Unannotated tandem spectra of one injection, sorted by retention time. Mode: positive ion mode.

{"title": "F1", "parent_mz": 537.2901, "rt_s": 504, "mz_values": [537.2852,522.2701,510.2960,509.2874,437.2713,311.2955,293.1291,164.0094,97.0660,95.0847], "intensity_values": [100.0,13.0,13.4,51.6,21.4,9.4,5.9,5.4,5.3,5.6]}

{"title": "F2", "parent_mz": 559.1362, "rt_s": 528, "mz_values": [559.1313,557.4145,242.8477,237.1042,216.9271,197.0838,195.0997,193.0824,125.0222,123.0416], "intensity_values": [100.0,4.2,5.9,5.9,6.0,4.3,4.0,4.2,5.7,9.8]}

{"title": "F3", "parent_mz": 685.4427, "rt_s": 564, "mz_values": [685.4355,323.1441,253.1039,237.1154,226.9519,218.9224,216.9226,193.0876,137.0594,123.0414], "intensity_values": [100.0,9.0,12.5,10.9,10.0,9.8,14.2,7.3,12.0,9.9]}

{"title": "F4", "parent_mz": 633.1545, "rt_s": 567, "mz_values": [633.1514,631.4916,368.7968,253.1059,206.8956,197.0800,184.8906,158.9625,140.0679,90.9779], "intensity_values": [100.0,3.6,3.3,4.3,3.2,3.3,4.2,5.3,3.6,5.4]}

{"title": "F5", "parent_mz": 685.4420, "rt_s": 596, "mz_values": [685.4357,683.6031,295.1498,253.1039,242.8479,226.9522,218.9206,216.9220,123.0430,80.9466], "intensity_values": [100.0,8.7,9.3,7.7,9.1,12.0,8.3,13.4,7.4,7.6]}

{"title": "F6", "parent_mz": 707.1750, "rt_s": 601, "mz_values": [707.1678,303.1502,253.1399,237.1111,200.9522,184.8855,181.0842,158.9629,132.9862,123.0420], "intensity_values": [100.0,4.3,4.9,4.4,6.3,4.3,6.0,5.7,4.1,8.8]}

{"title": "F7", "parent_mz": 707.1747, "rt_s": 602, "mz_values": [707.1710,381.1866,347.1932,333.2043,311.1486,216.9238,209.0787,181.0878,179.0699,123.0431], "intensity_values": [100.0,4.5,3.6,3.9,4.4,4.9,5.1,5.1,5.5,7.4]}

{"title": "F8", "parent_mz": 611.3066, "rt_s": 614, "mz_values": [609.3399,336.9384,311.1471,216.9204,209.0778,200.9532,193.0826,177.0873,158.9641,123.0410], "intensity_values": [100.0,12.3,14.8,13.7,13.0,24.8,13.3,11.6,13.4,26.5]}

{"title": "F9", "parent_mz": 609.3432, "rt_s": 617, "mz_values": [609.3406,351.1685,279.1193,235.1308,221.1155,216.9277,209.0843,200.9513,197.0793,179.0688], "intensity_values": [100.0,9.3,13.6,12.2,14.1,17.7,9.7,9.0,19.4,11.5]}

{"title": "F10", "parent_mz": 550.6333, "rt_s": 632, "mz_values": [550.6293,323.1459,237.1119,226.9546,218.9221,216.9221,184.8895,179.0712,123.0401,82.9448], "intensity_values": [100.0,9.3,10.4,11.4,14.9,9.1,15.9,13.4,14.4,8.9]}

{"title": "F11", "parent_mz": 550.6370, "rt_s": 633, "mz_values": [550.6313,335.1519,226.9516,197.0777,181.0844,158.9657,137.0580,123.0428,121.0644,90.9771], "intensity_values": [100.0,8.0,9.1,8.0,7.2,10.0,8.4,10.0,8.0,7.9]}

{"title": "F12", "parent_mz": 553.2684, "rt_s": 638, "mz_values": [551.6318,550.6301,295.1534,237.1128,235.1301,193.0860,181.0848,142.9389,123.0436,90.9761], "intensity_values": [26.0,100.0,9.7,10.4,9.4,13.3,12.7,31.9,14.2,12.6]}

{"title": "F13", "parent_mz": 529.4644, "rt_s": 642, "mz_values": [529.4597,527.4510,226.9515,216.9218,200.9565,181.0847,158.9639,137.0594,123.0419,90.9781], "intensity_values": [100.0,15.2,15.3,14.1,12.5,11.3,9.9,9.2,28.1,12.8]}

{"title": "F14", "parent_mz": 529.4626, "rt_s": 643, "mz_values": [529.4625,267.1229,253.1026,216.9221,209.0772,200.9550,158.9633,123.0429,121.0634,90.9775], "intensity_values": [100.0,8.2,10.1,7.6,8.8,11.8,15.2,11.8,12.0,24.3]}

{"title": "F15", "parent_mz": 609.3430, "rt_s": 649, "mz_values": [609.3409,407.2084,309.1283,263.1267,216.9237,200.9508,178.0930,158.9661,123.0424,90.9776], "intensity_values": [100.0,7.6,12.6,9.4,17.0,14.0,9.1,9.1,15.2,9.6]}

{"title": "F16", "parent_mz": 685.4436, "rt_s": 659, "mz_values": [685.4359,352.8993,237.1094,226.9522,218.9196,216.9233,209.0773,197.0784,195.0954,181.0874], "intensity_values": [100.0,11.9,13.3,43.6,21.0,39.9,10.6,13.9,14.4,15.9]}

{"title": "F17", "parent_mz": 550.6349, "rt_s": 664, "mz_values": [550.6291,293.1391,289.1434,226.9525,218.9245,216.9254,200.9525,179.0666,158.9635,123.0444], "intensity_values": [100.0,7.5,7.6,7.9,9.2,9.0,8.7,10.2,15.0,9.7]}

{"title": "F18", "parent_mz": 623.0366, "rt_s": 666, "mz_values": [623.0345,558.0125,540.0089,477.9895,455.9887,393.9685,226.9517,216.9256,158.9648,123.0436], "intensity_values": [100.0,30.6,99.9,42.1,18.4,24.2,49.6,25.1,32.3,23.6]}

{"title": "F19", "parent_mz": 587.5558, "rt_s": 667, "mz_values": [587.5471,585.4883,253.1099,226.9535,200.9539,195.0996,190.9254,181.0822,158.9641,123.0441], "intensity_values": [100.0,18.2,12.0,12.7,30.0,11.0,12.2,10.9,18.7,10.4]}

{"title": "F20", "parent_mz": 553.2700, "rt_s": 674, "mz_values": [551.6301,550.6270,226.9512,216.9259,197.0778,195.0974,158.9639,123.0417,90.9778,80.9477], "intensity_values": [40.1,100.0,16.0,13.6,10.7,14.5,11.7,14.7,12.7,12.8]}

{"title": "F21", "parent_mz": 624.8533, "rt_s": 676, "mz_values": [623.0354,622.0295,540.0052,475.9878,226.9529,216.9249,123.0424], "intensity_values": [16.7,100.0,10.0,4.4,8.2,8.3,4.9]}

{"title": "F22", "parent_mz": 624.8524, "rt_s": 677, "mz_values": [623.0342,622.0305,226.9547,216.9230], "intensity_values": [12.8,100.0,11.2,4.7]}

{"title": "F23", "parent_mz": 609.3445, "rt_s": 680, "mz_values": [609.3390,293.1384,237.1092,235.1353,216.9237,200.9515,181.0843,123.0397,90.9767,80.9475], "intensity_values": [100.0,8.9,20.9,10.7,22.1,34.6,13.6,19.0,10.9,9.1]}

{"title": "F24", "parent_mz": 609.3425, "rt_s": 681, "mz_values": [609.3431,607.3114,295.1526,226.9557,218.9206,216.9231,209.0800,200.9518,181.0837,123.0423], "intensity_values": [100.0,12.4,14.3,14.2,13.9,28.4,12.1,40.9,11.6,13.2]}

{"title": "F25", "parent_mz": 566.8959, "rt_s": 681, "mz_values": [565.3349,565.2778,362.9272,267.1218,226.9528,216.9245,211.0954,158.9656,123.0408,90.9788], "intensity_values": [9.5,11.7,21.5,11.1,100.0,8.2,10.7,22.6,11.0,12.8]}

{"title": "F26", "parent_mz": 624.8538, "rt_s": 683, "mz_values": [623.0327,622.0292,540.0092,477.9835,226.9528,218.9207,216.9214,158.9645,123.0425], "intensity_values": [16.9,100.0,12.1,6.1,13.1,4.2,7.7,5.9,6.2]}

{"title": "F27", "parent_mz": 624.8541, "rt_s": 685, "mz_values": [623.0317,622.0282,540.0071,477.9857,475.9940,226.9531,216.9242,158.9655], "intensity_values": [18.0,100.0,8.8,5.1,4.1,10.2,6.0,4.7]}

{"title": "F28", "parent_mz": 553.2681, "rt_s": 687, "mz_values": [551.6359,550.6295,237.1129,226.9521,216.9241,179.0702,158.9651,123.0408,121.0657,90.9751], "intensity_values": [49.3,100.0,9.1,9.4,21.9,8.2,7.8,9.1,7.7,8.0]}

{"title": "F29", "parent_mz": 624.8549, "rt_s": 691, "mz_values": [623.0301,622.0308,540.0092,477.9943,226.9509,216.9238,158.9664,123.0418], "intensity_values": [17.5,100.0,9.9,4.3,10.3,7.7,9.0,4.3]}

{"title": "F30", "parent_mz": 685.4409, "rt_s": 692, "mz_values": [685.4334,683.6310,683.5537,327.1407,226.9532,218.9206,216.9238,179.0698,158.9652,123.0443], "intensity_values": [100.0,10.8,11.7,12.1,54.6,11.0,47.8,10.4,11.6,13.8]}

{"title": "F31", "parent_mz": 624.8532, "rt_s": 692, "mz_values": [623.0339,622.0307,540.0054,226.9512,216.9251], "intensity_values": [17.3,100.0,11.6,11.4,7.3]}

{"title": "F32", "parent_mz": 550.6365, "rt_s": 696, "mz_values": [251.1231,237.1094,226.9521,218.9209,209.0815,191.0685,181.0851,158.9650,123.0414,90.9774], "intensity_values": [39.7,80.5,93.1,85.5,59.9,49.1,40.1,67.1,100.0,46.9]}

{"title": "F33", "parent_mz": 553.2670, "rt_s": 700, "mz_values": [551.6304,550.6328,237.1078,226.9552,216.9230,193.0828,179.0690,158.9624,123.0420,90.9782], "intensity_values": [50.7,100.0,19.9,11.3,9.4,10.6,10.8,10.3,19.3,11.3]}

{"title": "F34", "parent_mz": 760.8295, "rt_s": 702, "mz_values": [757.3712,420.8857,362.9266,355.1287,352.8983,226.9531,218.9189,216.9244,197.0787,158.9669], "intensity_values": [9.9,23.3,12.1,10.3,16.7,100.0,10.9,44.8,10.8,10.3]}

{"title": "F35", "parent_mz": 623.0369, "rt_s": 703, "mz_values": [623.0338,621.4197,558.0161,540.0050,477.9832,475.9901,415.9700,226.9527,216.9234,158.9634], "intensity_values": [100.0,13.5,22.2,64.5,13.8,17.2,15.0,78.1,59.3,29.3]}

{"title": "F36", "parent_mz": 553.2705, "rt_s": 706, "mz_values": [551.6323,550.6281,293.1372,226.9521,216.9225,197.0826,162.9976,158.9626,123.0415,90.9767], "intensity_values": [51.2,100.0,10.2,8.3,12.9,7.2,7.4,7.2,13.5,12.6]}

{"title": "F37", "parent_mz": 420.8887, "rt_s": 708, "mz_values": [419.2776,419.2077,226.9496,216.9226,209.0807,193.0826,158.9638,123.0407,90.9771,80.9480], "intensity_values": [10.3,14.4,35.1,40.6,11.7,12.0,46.9,13.8,100.0,21.6]}

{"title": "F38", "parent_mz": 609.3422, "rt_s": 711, "mz_values": [609.3391,607.3120,251.1267,237.1112,218.9196,216.9222,200.9536,197.0822,195.0994,123.0422], "intensity_values": [100.0,7.9,7.5,6.8,6.3,13.2,41.7,6.1,6.5,9.4]}

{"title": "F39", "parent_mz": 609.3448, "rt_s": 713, "mz_values": [609.3392,323.1481,237.1086,226.9553,216.9222,200.9522,179.0641,158.9630,137.0585,123.0429], "intensity_values": [100.0,5.5,5.0,10.8,12.3,44.5,5.0,6.1,9.3,9.9]}

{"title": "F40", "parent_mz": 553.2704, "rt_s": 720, "mz_values": [551.6315,550.6265,307.1517,226.9489,216.9224,209.0808,195.0997,158.9638,123.0428,90.9763], "intensity_values": [57.3,100.0,7.4,8.8,26.2,9.2,11.2,16.9,15.4,7.9]}

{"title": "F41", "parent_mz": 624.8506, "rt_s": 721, "mz_values": [623.0306,622.0296,558.0184,540.0052,393.9726,226.9522,216.9235,158.9671], "intensity_values": [21.2,100.0,4.5,12.3,4.4,13.6,8.0,4.9]}

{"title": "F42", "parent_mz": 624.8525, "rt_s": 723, "mz_values": [623.0298,622.0279,540.0061,477.9916,226.9529,218.9200,216.9238,158.9643,123.0434], "intensity_values": [26.1,100.0,9.1,4.7,19.4,4.5,9.6,8.2,4.7]}

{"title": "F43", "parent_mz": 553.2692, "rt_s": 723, "mz_values": [551.6340,550.6314,295.1537,279.1221,237.1086,226.9506,216.9230,209.0800,162.9986,123.0417], "intensity_values": [57.2,100.0,6.9,7.3,7.1,12.3,17.8,7.2,6.6,7.6]}

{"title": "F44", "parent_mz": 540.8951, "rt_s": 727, "mz_values": [539.2775,538.2656,336.9304,295.1502,253.1149,237.1090,226.9470,218.9213,200.9531,123.0407], "intensity_values": [30.4,19.4,26.7,13.4,13.7,11.8,16.7,11.9,100.0,10.6]}

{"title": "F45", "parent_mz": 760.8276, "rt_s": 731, "mz_values": [430.9168,420.8837,362.9252,354.8990,352.8977,226.9527,216.9234,123.0425,103.0143,80.9485], "intensity_values": [9.3,34.6,22.3,12.1,29.7,100.0,37.7,24.9,10.6,11.1]}

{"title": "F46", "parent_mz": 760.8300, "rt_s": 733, "mz_values": [757.3922,430.9154,420.8828,362.9264,352.9044,237.1113,226.9522,216.9253,158.9643,90.9782], "intensity_values": [8.2,9.2,10.0,12.1,28.2,12.0,100.0,39.1,19.6,10.7]}

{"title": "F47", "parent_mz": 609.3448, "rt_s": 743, "mz_values": [609.3383,607.3298,253.1049,226.9532,223.0959,216.9236,200.9523,137.0578,123.0416,90.9772], "intensity_values": [100.0,6.4,10.4,13.3,7.7,13.5,65.6,8.6,12.4,7.6]}

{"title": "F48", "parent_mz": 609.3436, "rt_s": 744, "mz_values": [609.3383,295.1512,237.1156,226.9520,211.0992,200.9532,193.0858,158.9642,123.0428,90.9749], "intensity_values": [100.0,6.7,6.8,7.3,6.4,48.4,6.9,7.0,10.5,7.7]}

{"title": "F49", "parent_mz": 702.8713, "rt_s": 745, "mz_values": [700.6318,699.6254,362.9266,311.1431,294.9438,227.9599,226.9547,216.9262,200.9535,158.9669], "intensity_values": [10.8,10.9,22.8,10.2,13.3,9.4,100.0,16.2,12.2,21.3]}

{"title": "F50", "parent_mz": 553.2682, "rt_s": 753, "mz_values": [551.6349,550.6277,226.9527,223.0968,216.9274,209.0796,181.0838,158.9652,123.0408,90.9763], "intensity_values": [47.6,100.0,16.1,5.7,13.6,7.0,10.0,19.1,11.0,10.5]}

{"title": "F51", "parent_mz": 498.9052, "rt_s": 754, "mz_values": [497.2686,497.2299,367.1809,237.1105,226.9527,197.0803,181.0846,158.9658,123.0409,90.9762], "intensity_values": [6.8,11.5,7.5,13.1,100.0,9.5,9.8,53.7,7.1,18.3]}

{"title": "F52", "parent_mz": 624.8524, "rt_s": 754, "mz_values": [623.0311,622.0296,558.0104,540.0074,477.9854,226.9517,216.9243,158.9650], "intensity_values": [15.6,100.0,4.1,7.0,4.3,13.4,10.5,5.6]}

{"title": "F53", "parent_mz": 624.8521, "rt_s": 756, "mz_values": [623.0287,622.0297,540.0067,477.9938,352.9023,226.9524,216.9223,158.9642], "intensity_values": [19.2,100.0,10.7,6.2,5.7,20.7,11.5,9.5]}

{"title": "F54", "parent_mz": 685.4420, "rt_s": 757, "mz_values": [685.4344,683.6371,352.9036,342.8696,253.1035,226.9527,218.9197,216.9261,158.9639,123.0422], "intensity_values": [100.0,19.1,14.6,11.4,14.2,63.6,14.9,66.7,21.7,18.5]}

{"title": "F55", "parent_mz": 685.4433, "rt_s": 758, "mz_values": [685.4370,683.6387,352.8969,253.1060,226.9517,218.9194,216.9246,158.9672,123.0428,90.9779], "intensity_values": [100.0,19.7,12.0,15.0,55.5,33.1,64.7,20.0,23.4,17.8]}

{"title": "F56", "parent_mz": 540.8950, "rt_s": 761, "mz_values": [539.2850,336.9293,253.1465,226.9532,218.9228,216.9229,200.9533,195.1008,179.0699,123.0414], "intensity_values": [22.8,18.2,14.8,17.5,17.2,17.7,100.0,15.6,18.5,20.6]}

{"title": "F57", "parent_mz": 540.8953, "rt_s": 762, "mz_values": [539.2774,538.2579,336.9281,218.9229,216.9242,209.0804,200.9538,179.0691,137.0601,123.0420], "intensity_values": [17.1,12.4,21.4,11.0,9.5,9.6,100.0,9.5,9.0,9.7]}

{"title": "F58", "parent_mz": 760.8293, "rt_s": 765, "mz_values": [430.9182,420.8865,362.9262,352.9024,294.9422,226.9541,218.9199,216.9240,197.0800,158.9663], "intensity_values": [14.0,17.7,14.3,27.3,11.6,100.0,9.1,29.7,9.3,10.2]}

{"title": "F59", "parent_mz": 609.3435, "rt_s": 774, "mz_values": [609.3405,336.9279,323.1518,237.1090,226.9539,216.9222,200.9535,193.0845,158.9641,123.0421], "intensity_values": [100.0,16.9,5.7,6.1,13.9,9.2,65.2,5.8,6.2,13.4]}

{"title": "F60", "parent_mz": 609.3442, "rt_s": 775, "mz_values": [609.3418,607.3123,336.9273,226.9491,209.0819,201.9591,200.9534,158.9685,137.0578,123.0445], "intensity_values": [100.0,8.0,10.7,17.3,7.0,9.4,67.7,7.2,7.4,13.8]}

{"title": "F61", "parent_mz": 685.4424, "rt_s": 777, "mz_values": [685.4354,683.6309,352.8982,342.8711,323.1490,226.9533,218.9208,216.9236,206.8959,158.9646], "intensity_values": [100.0,7.1,3.8,3.4,3.6,19.0,9.0,23.2,3.6,3.6]}

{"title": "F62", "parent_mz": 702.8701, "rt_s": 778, "mz_values": [430.9112,362.9235,294.9407,226.9524,218.9165,216.9259,200.9531,158.9661,123.0406,90.9771], "intensity_values": [16.4,16.5,6.6,100.0,6.8,8.2,5.5,12.0,7.5,9.7]}

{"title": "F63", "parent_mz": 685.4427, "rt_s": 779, "mz_values": [685.4356,683.6476,683.3517,410.8562,237.1096,226.9527,218.9204,216.9237,158.9636,123.0434], "intensity_values": [100.0,3.7,2.2,2.8,3.1,15.7,5.4,21.9,3.5,3.8]}

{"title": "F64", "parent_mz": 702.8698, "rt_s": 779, "mz_values": [699.6229,430.9115,362.9259,294.9398,253.1034,227.9569,226.9530,216.9232,158.9673,90.9773], "intensity_values": [7.5,10.8,18.8,7.2,5.4,7.2,100.0,14.3,11.0,5.5]}

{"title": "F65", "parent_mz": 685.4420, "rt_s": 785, "mz_values": [685.4361,683.6295,293.1353,226.9517,218.9213,216.9242,200.9508,158.9648,123.0410,90.9773], "intensity_values": [100.0,1.0,0.9,6.1,1.9,5.1,1.8,1.6,2.2,1.5]}

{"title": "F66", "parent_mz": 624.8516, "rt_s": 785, "mz_values": [623.0346,622.0295,540.0070,477.9915,226.9515,216.9241,200.9536,158.9646,90.9771], "intensity_values": [18.3,100.0,15.9,6.9,16.9,16.2,7.6,7.2,8.9]}

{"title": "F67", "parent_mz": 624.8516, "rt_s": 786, "mz_values": [623.0322,622.0294,540.0073,477.9871,226.9523,216.9234,200.9559,158.9644], "intensity_values": [20.2,100.0,14.1,4.1,16.5,7.9,4.8,6.6]}

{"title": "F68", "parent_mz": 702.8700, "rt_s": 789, "mz_values": [430.9127,362.9277,294.9376,227.9586,226.9528,158.9649,90.9758], "intensity_values": [10.2,21.6,4.7,4.5,100.0,15.3,8.2]}

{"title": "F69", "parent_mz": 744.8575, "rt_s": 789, "mz_values": [472.9012,404.9153,362.9249,336.9290,294.9378,226.9520,216.9220,200.9532,158.9656,83.0609], "intensity_values": [10.4,32.7,4.9,100.0,6.3,35.1,6.2,91.3,6.4,36.6]}

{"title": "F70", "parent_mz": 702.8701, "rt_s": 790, "mz_values": [430.9117,362.9273,294.9427,226.9527,158.9648,90.9763], "intensity_values": [7.8,17.1,7.6,100.0,15.6,5.6]}

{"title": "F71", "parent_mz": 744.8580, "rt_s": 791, "mz_values": [472.9000,404.9170,378.9129,337.9294,336.9293,226.9540,200.9532,158.9647,90.9753,83.0606], "intensity_values": [16.3,20.1,6.3,6.4,81.2,23.8,100.0,16.5,6.2,15.4]}

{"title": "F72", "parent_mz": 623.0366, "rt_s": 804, "mz_values": [623.0328,558.0128,541.0059,540.0064,477.9899,475.9951,455.9859,415.9751,393.9707,331.9559], "intensity_values": [100.0,15.3,11.6,77.9,23.8,15.7,10.9,9.7,10.5,8.4]}

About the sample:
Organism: Homo sapiens
MS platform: maXis
Clinical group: Crohn's disease
Material: feces
Study: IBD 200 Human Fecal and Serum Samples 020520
